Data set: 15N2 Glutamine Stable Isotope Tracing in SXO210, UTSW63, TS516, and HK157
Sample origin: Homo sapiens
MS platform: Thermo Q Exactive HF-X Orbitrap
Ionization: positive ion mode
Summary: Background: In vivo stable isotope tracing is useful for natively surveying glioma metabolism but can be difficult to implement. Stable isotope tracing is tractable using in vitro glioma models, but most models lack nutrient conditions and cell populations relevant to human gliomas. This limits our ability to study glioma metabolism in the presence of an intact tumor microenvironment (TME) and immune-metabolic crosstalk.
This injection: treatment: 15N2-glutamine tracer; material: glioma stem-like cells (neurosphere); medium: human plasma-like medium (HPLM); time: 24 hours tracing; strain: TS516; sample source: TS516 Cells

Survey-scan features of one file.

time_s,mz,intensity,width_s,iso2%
358,269.896,3.7e4,22,-
358,327.881,2.4e4,22,-
358,98.060,2.3e4,21,-
361,391.834,2.6e4,20,-
362,138.938,3.5e4,11,-
362,274.909,2.9e4,11,-
362,338.883,2.5e4,8,-
362,318.947,2.2e4,7,-
363,247.003,7.6e4,25,-
363,288.055,5.6e4,8,-
363,304.029,5.3e4,7,-
363,348.076,4.2e4,8,-
363,370.059,2.8e4,7,-
363,344.980,2.7e4,20,-
363,120.102,2.6e4,8,-
363,204.086,2.6e4,7,-
364,201.071,3.9e4,15,-
364,386.032,3.2e4,5,-
364,364.050,2.7e4,6,-
364,105.995,2.7e4,37,-
364,302.973,2.4e4,7,-
364,224.087,2.2e4,18,-
364,326.011,2.1e4,6,-
365,196.020,7.8e4,9,-
365,180.978,7.0e4,8,-
365,169.037,4.0e4,28,-
367,265.034,2.7e5,9,-
367,211.994,6.4e4,9,-
367,281.008,5.9e4,8,-
367,132.080,5.3e4,8,-
367,302.990,2.9e4,8,-
367,113.071,2.6e4,33,-
367,370.998,2.6e4,14,-
368,146.059,1.7e5,9,-
368,144.080,1.0e5,8,-
368,85.076,4.0e4,13,-
368,287.016,3.4e4,10,-
368,233.976,2.8e4,11,-
368,227.968,2.7e4,6,-
369,133.031,2.3e5,5,-
369,150.976,1.5e5,7,-
369,159.091,9.0e4,9,-
369,210.109,5.1e4,11,-
369,170.059,4.5e4,9,-
369,331.063,4.2e4,8,-
369,213.123,4.0e4,7,-
369,347.036,3.3e4,9,-
369,325.046,2.6e4,11,-
369,218.002,2.6e4,11,-
369,159.112,2.4e4,5,-
370,114.055,1.6e5,8,-
370,292.991,5.1e4,6,-
370,217.005,4.4e4,6,-
370,296.932,4.0e4,6,-
370,195.011,3.9e4,7,-
370,232.978,3.6e4,5,-
370,118.118,3.3e4,13,-
370,166.950,3.2e4,8,-
370,312.906,2.7e4,6,-
370,308.964,2.5e4,7,-
370,188.932,2.4e4,5,-
371,133.031,3.4e5,5,-
371,104.053,9.4e4,7,-
371,194.022,8.2e4,9,-
371,172.958,5.8e4,7,-
371,156.984,4.6e4,6,-
371,162.129,4.2e4,11,-
371,277.013,3.0e4,9,-
371,252.015,3.0e4,8,-
371,130.065,2.8e4,12,-
371,145.097,2.7e4,19,-
372,194.117,2.9e5,46,-
372,209.995,4.0e4,7,-
372,144.065,2.9e4,23,-
372,178.035,2.7e4,28,-
372,195.031,2.2e4,22,-
374,136.940,1.8e5,68,-
374,244.932,2.9e4,23,-
374,302.916,2.7e4,16,-
374,205.943,2.7e4,14,-
374,131.117,2.4e4,11,-
375,356.855,4.2e4,13,-
375,185.164,3.7e4,13,-
375,320.872,2.5e4,41,-
375,141.005,2.4e4,22,-
376,242.961,4.9e4,9,-
376,218.942,4.1e4,18,-
376,180.982,2.5e4,11,-
376,119.119,2.4e4,12,-
376,149.059,2.3e4,20,-
376,129.065,2.3e4,16,-
377,176.875,2.1e5,33,-
377,250.891,1.3e5,18,-
377,202.969,7.7e4,33,-
377,260.905,4.9e4,15,-
377,348.868,4.5e4,16,-
377,268.863,3.3e4,19,-
377,185.021,2.8e4,16,-
377,302.973,2.8e4,14,-
377,269.897,2.7e4,11,-
378,129.102,3.4e5,11,-
378,266.865,1.6e5,18,-
378,262.981,1.5e5,16,-
378,105.042,1.0e5,72,-
378,290.883,8.0e4,15,-
378,168.945,7.0e4,29,-
378,282.838,6.6e4,41,-
378,133.133,4.3e4,7,-
378,332.893,4.1e4,15,-
378,388.802,4.1e4,11,-
378,96.044,4.0e4,12,-
378,118.116,3.5e4,12,-
378,146.019,3.1e4,19,-
378,338.883,2.8e4,13,-
378,368.942,2.8e4,15,-
378,324.823,2.7e4,12,-
378,228.006,2.6e4,19,-
378,206.066,2.4e4,11,-
378,196.952,2.3e4,12,-
378,236.944,2.2e4,11,-
378,220.970,2.2e4,9,-
379,162.899,1.5e5,35,-
379,372.829,5.9e4,15,-
379,282.896,4.0e4,12,-
379,184.062,3.9e4,33,-
379,274.909,3.5e4,12,-
381,118.099,6.9e4,7,-
381,118.147,6.0e4,8,-
381,318.947,4.7e4,9,-
381,82.945,3.5e4,11,-
381,144.930,2.8e4,26,-
381,116.107,2.7e4,8,-
381,412.821,2.4e4,11,-
381,396.847,2.4e4,8,-
381,109.101,2.4e4,41,-
381,202.891,2.4e4,13,-
381,130.049,2.4e4,13,-
382,120.966,2.0e5,20,-
382,353.115,1.9e5,9,-
382,130.086,8.1e4,9,-
382,266.922,5.2e4,15,-
382,329.006,5.1e4,12,-
382,309.125,4.5e4,9,-
382,316.079,4.2e4,49,-
382,360.957,3.4e4,14,-
382,397.079,3.0e4,6,-
382,384.917,2.8e4,12,-
382,226.987,2.5e4,27,-
382,391.071,2.3e4,6,-
382,191.022,2.3e4,18,-
382,190.071,2.2e4,12,-
382,208.133,2.2e4,27,-
383,146.925,1.2e5,29,-
383,186.995,9.0e4,21,-
383,156.113,8.2e4,68,-
383,306.857,6.7e4,26,-
383,262.977,5.0e4,13,-
383,322.831,4.4e4,11,-
383,375.097,4.3e4,9,-
383,372.100,2.9e4,26,-
383,228.097,2.8e4,7,-
383,160.043,2.3e4,12,-
383,197.053,2.1e4,12,-
384,185.058,4.8e4,41,-
384,276.879,2.6e4,19,-
384,264.975,2.4e4,12,-
384,75.100,2.2e4,6,-
384,342.908,2.1e4,14,-
384,335.868,2.1e4,9,-
385,364.842,3.0e4,14,-
385,250.948,2.7e4,15,-
387,163.053,9.1e4,12,-
387,344.036,6.9e4,12,-
387,177.987,5.1e4,6,-
387,225.042,2.5e4,42,-
388,162.013,1.7e5,7,-
388,74.097,1.2e5,12,-
388,328.061,1.0e5,9,-
388,142.035,5.0e4,12,-
388,198.060,4.7e4,8,-
388,193.961,3.3e4,5,-
388,150.026,3.2e4,7,-
389,284.098,2.8e5,9,-
389,224.847,1.0e5,9,-
389,258.011,8.0e4,8,-
389,231.974,7.1e4,8,-
389,239.087,6.3e4,10,-
389,281.972,4.7e4,8,-
389,190.107,3.0e4,26,-
390,154.026,3.4e5,6,-
390,71.068,2.0e5,7,-
390,70.066,1.3e5,7,-
390,214.038,1.2e5,7,-
390,162.050,1.1e5,10,-
390,255.064,1.1e5,6,-
390,222.054,1.1e5,7,-
390,157.097,8.8e4,7,-
390,131.129,7.3e4,15,-
390,261.069,7.3e4,7,-
390,337.938,6.8e4,7,-
390,114.055,5.4e4,9,-
390,300.977,5.1e4,7,-
390,166.054,5.0e4,19,-
390,265.998,4.9e4,7,-
390,419.016,4.3e4,7,-
390,224.087,4.2e4,14,-
390,235.080,3.5e4,35,-
390,188.175,3.2e4,22,-
390,196.003,3.1e4,14,-
390,260.985,3.1e4,10,-
391,297.079,2.8e5,6,-
391,191.982,1.8e5,8,-
391,216.000,1.8e5,9,-
391,224.845,1.7e5,7,-
391,313.053,1.4e5,6,-
391,242.037,1.4e5,6,-
391,337.071,8.8e4,3,-
391,428.105,7.9e4,5,-
391,252.170,7.1e4,21,-
391,115.743,6.4e4,8,-
391,403.909,6.0e4,9,-
391,96.927,5.6e4,28,-
391,300.859,5.3e4,7,-
391,403.043,5.1e4,5,-
391,387.936,5.1e4,9,-
391,237.115,4.8e4,10,-
391,77.626,4.2e4,9,-
391,421.171,4.2e4,12,-
391,109.076,4.1e4,31,-
391,87.091,3.7e4,29,-
391,80.313,3.5e4,9,-
391,302.045,3.4e4,8,-
391,77.581,3.1e4,10,-
391,178.035,2.9e4,15,-
391,77.570,2.7e4,8,-
392,200.026,1.6e5,9,-
392,138.052,6.8e4,7,-
392,371.121,5.8e4,9,-
392,277.046,4.6e4,9,-
392,115.086,4.5e4,10,-
392,245.011,4.4e4,6,-
392,373.097,3.9e4,16,-
392,126.055,3.7e4,14,-
392,333.996,3.5e4,7,-
392,363.975,2.8e4,12,-
394,198.087,1.8e5,7,-
394,241.154,7.9e4,9,-
394,321.964,7.4e4,9,-
394,208.169,6.6e4,9,-
394,100.075,6.2e4,8,-
394,103.086,5.2e4,17,-
394,220.042,4.1e4,14,-
394,125.107,4.0e4,29,-
394,322.076,2.7e4,21,-
394,178.024,2.6e4,8,-
395,166.107,1.7e5,42,-
395,174.013,4.3e4,7,-
395,189.987,4.1e4,5,-
395,206.066,3.6e4,5,-
396,157.133,3.5e5,8,-
396,72.081,1.6e5,5,-
396,168.945,7.7e4,23,-
396,688.153,3.0e4,7,-
397,115.094,2.2e4,9,-
398,89.034,4.2e4,21,-
398,90.976,3.1e4,11,-
398,243.094,2.6e4,7,-
398,205.943,2.4e4,7,-
399,426.988,4.5e4,11,-
399,375.028,2.9e4,6,-
399,207.017,2.7e4,14,-
399,274.273,2.6e4,7,-
399,343.077,2.5e4,8,-
399,285.870,2.2e4,8,-
399,351.842,2.1e4,11,-
401,158.153,1.4e5,15,-
401,499.185,1.4e5,7,-
401,559.122,9.1e4,7,-
401,359.055,8.2e4,9,-
401,477.203,8.2e4,6,-
401,323.061,6.1e4,8,-
401,302.113,6.0e4,7,-
401,384.020,5.4e4,8,-
401,381.045,5.2e4,8,-
401,420.980,4.8e4,9,-
401,357.001,4.6e4,7,-
401,442.962,4.1e4,6,-
401,389.032,3.8e4,8,-
401,324.095,3.0e4,6,-
401,113.070,2.9e4,23,-
401,187.107,2.2e4,6,-
401,140.068,2.2e4,6,-
402,315.016,2.0e5,8,-
402,365.072,1.0e5,9,-
402,521.166,8.5e4,7,-
402,321.025,8.4e4,11,-
402,543.148,7.8e4,6,-
402,318.078,7.5e4,8,-
402,336.998,5.6e4,7,-
402,166.054,5.3e4,12,-
402,368.046,5.0e4,6,-
402,403.027,4.8e4,5,-
402,537.141,4.7e4,6,-
402,339.035,4.5e4,7,-
402,378.983,3.9e4,6,-
402,208.117,3.6e4,13,-
402,193.118,3.2e4,9,-
402,341.027,3.1e4,9,-
402,487.010,3.0e4,8,-
402,317.014,2.4e4,7,-
402,111.039,2.3e4,11,-
403,109.101,3.3e4,14,-
403,365.059,3.1e4,6,-
403,239.126,3.0e4,6,-
403,101.107,2.9e4,9,-
404,405.006,6.4e4,8,-
404,131.117,3.8e4,12,-
404,241.109,3.8e4,12,-
404,185.021,3.0e4,23,-
405,120.966,2.0e5,15,-
405,162.073,1.5e5,6,-
405,142.035,5.4e4,15,-
405,130.086,3.7e4,9,-
405,97.991,2.7e4,13,-
406,199.038,3.6e5,22,-
406,79.989,2.7e5,103,-
406,222.004,1.6e5,18,-
406,247.003,1.4e5,20,-
406,278.954,1.3e5,13,-
406,124.024,7.6e4,10,-
406,162.105,6.4e4,6,-
406,329.006,6.1e4,19,-
406,348.868,5.0e4,12,-
406,146.165,5.0e4,16,-
406,266.922,4.7e4,23,-
406,278.950,3.4e4,10,-
406,77.581,2.5e4,9,-
408,250.891,1.6e5,25,-
408,136.940,1.6e5,18,-
408,306.857,1.1e5,10,-
408,290.883,1.0e5,8,-
408,180.978,9.4e4,15,-
408,262.977,7.7e4,10,-
408,372.829,7.4e4,8,-
408,234.917,7.3e4,21,-
408,282.838,6.6e4,10,-
408,344.980,6.1e4,13,-
408,94.045,5.9e4,55,-
408,206.027,5.6e4,14,-
408,318.947,4.2e4,14,-
408,282.896,3.8e4,14,-
408,302.973,3.7e4,15,-
408,98.060,3.4e4,10,-
408,242.878,3.3e4,14,-
408,388.803,3.3e4,21,-
408,122.096,3.0e4,32,-
408,296.102,2.8e4,9,-
408,264.975,2.4e4,10,-
408,73.076,2.3e4,15,-
409,262.981,2.2e5,14,-
409,184.094,1.9e5,5,-
409,103.039,1.8e5,8,-
409,200.068,1.7e5,6,-
409,167.048,1.7e5,16,-
409,266.865,1.7e5,22,-
409,200.893,1.4e5,21,-
409,153.063,1.3e5,30,-
409,224.844,1.2e5,8,-
409,202.969,1.1e5,10,-
409,154.004,1.0e5,24,-
409,222.054,8.3e4,21,-
409,98.975,7.7e4,23,-
409,274.909,6.1e4,9,-
409,356.855,5.9e4,10,-
409,129.065,5.9e4,30,-
409,448.116,5.8e4,12,-
409,322.831,5.2e4,9,-
409,161.572,5.1e4,6,-
409,260.905,4.7e4,15,-
409,300.860,4.1e4,16,-
409,144.930,4.0e4,16,-
409,372.100,4.0e4,19,-
409,314.145,3.8e4,14,-
409,359.027,3.7e4,21,-
409,324.823,3.5e4,15,-
409,123.079,3.4e4,19,-
409,218.942,3.4e4,14,-
409,308.849,3.2e4,8,-
409,202.891,2.6e4,15,-
409,308.932,2.4e4,13,-
409,403.179,2.2e4,10,-
410,158.012,1.9e5,19,-
410,163.109,1.2e5,7,-
410,178.873,7.3e4,12,-
410,206.077,7.1e4,15,-
410,230.185,6.8e4,15,-
410,112.978,6.7e4,15,-
410,170.096,5.8e4,14,-
410,144.065,5.6e4,8,-
410,360.957,5.5e4,15,-
